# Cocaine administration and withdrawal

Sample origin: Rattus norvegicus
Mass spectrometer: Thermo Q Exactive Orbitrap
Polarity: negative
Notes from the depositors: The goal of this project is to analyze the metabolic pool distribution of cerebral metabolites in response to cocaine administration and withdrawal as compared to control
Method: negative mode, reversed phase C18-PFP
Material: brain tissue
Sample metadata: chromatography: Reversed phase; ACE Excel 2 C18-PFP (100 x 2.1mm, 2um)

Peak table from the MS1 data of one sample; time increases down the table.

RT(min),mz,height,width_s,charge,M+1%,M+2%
6.24,328.9,1.1e4,3,-,-,-
6.24,944.6,7.7e3,4,-,-,-
6.24,776.6,7.6e3,8,-,-,-
6.24,954.3,7.4e3,4,1,94,-
6.24,869.4,7.2e3,5,-,-,-
6.24,352.9,6.7e3,3,-,-,-
6.24,964.6,6.7e3,5,-,-,-
6.24,813.2,6.6e3,6,-,-,-
6.24,399.2,6.6e3,5,-,-,-
6.25,282.4,2.8e4,15,-,-,-
6.25,884.2,2.5e4,5,-,-,-
6.25,915.4,1.7e4,3,-,-,-
6.25,659.1,1.6e4,2,-,-,-
6.25,166.9,1.5e4,7,-,-,-
6.25,836.2,1.3e4,4,-,-,-
6.25,986.6,1.0e4,5,1,89,-
6.25,834.5,8.9e3,2,-,-,-
6.25,937.5,8.8e3,3,-,-,-
6.25,895.6,7.9e3,7,-,-,-
6.25,780.4,7.8e3,4,-,-,-
6.25,942.8,7.5e3,3,-,-,-
6.25,965.2,7.4e3,3,-,-,-
6.25,926.8,7.2e3,3,-,-,-
6.25,794.5,7.1e3,3,-,-,-
6.25,929.1,7.0e3,2,-,-,-
6.25,977.2,6.9e3,2,-,-,-
6.25,651.2,6.8e3,3,-,-,-
6.25,854.9,5.7e3,2,-,-,-
6.26,939.2,2.2e4,6,-,-,-
6.26,372.8,1.6e4,3,-,-,-
6.26,968.0,1.6e4,4,1,69,-
6.26,398.3,1.2e4,5,-,-,-
6.26,799.1,1.2e4,5,-,-,-
6.26,995.9,1.1e4,2,1,45,-
6.26,803.3,1.1e4,9,-,-,-
6.26,951.4,9.9e3,3,-,-,-
6.26,979.6,9.8e3,2,-,-,-
6.26,418.3,7.0e3,5,-,-,-
6.26,962.8,6.7e3,4,-,-,-
6.26,991.5,6.1e3,7,-,-,-
6.26,334.6,2.7e4,3,-,-,-
6.26,185.0,1.7e4,10,-,-,-
6.26,860.6,1.3e4,5,-,-,-
6.26,188.9,9.9e3,7,-,-,-
6.26,908.4,8.0e3,3,1,86,-
6.26,802.4,7.9e3,3,-,-,-
6.26,992.1,7.5e3,4,-,-,-
6.26,948.7,7.0e3,2,-,-,-
6.26,998.3,6.1e3,3,-,-,-
6.26,674.9,6.0e3,2,-,-,-
6.27,356.7,3.0e4,6,1,9,-
6.27,440.6,2.4e4,6,-,-,-
6.27,228.9,1.7e4,7,-,-,-
6.27,506.9,1.6e4,4,-,-,-
6.27,145.0,1.6e4,8,-,-,-
6.27,824.8,1.5e4,2,-,-,-
6.27,378.7,1.5e4,5,-,-,-
6.27,590.6,1.2e4,4,1,21,-
6.27,206.8,7.2e3,7,-,-,-
6.27,242.8,6.9e3,5,-,-,-
6.28,484.7,3.2e4,4,1,18,-
6.28,334.8,2.1e4,6,-,-,-
6.28,272.8,1.8e4,6,-,-,-
6.28,101.0,1.6e4,9,-,-,-
6.28,370.7,1.5e4,4,1,14,-
6.28,612.9,1.2e4,4,-,-,-
6.28,286.9,1.1e4,5,-,-,-
6.28,454.6,9.1e3,3,-,-,-
6.28,264.7,8.3e3,6,-,-,-
6.28,389.9,8.0e3,4,-,-,-
6.28,432.0,7.3e3,4,-,-,-
6.28,439.9,7.2e3,4,-,-,-
6.28,966.6,5.7e3,2,-,-,-
6.29,250.8,2.1e4,6,-,-,-
6.29,436.9,6.8e3,6,-,-,-
6.29,347.9,1.1e4,4,-,-,-
6.30,367.9,5.9e3,3,-,-,-
6.32,334.2,9.2e3,2,-,-,-
6.35,350.7,5.8e3,9,1,25,-
6.45,95.0,1.1e4,27,-,-,-
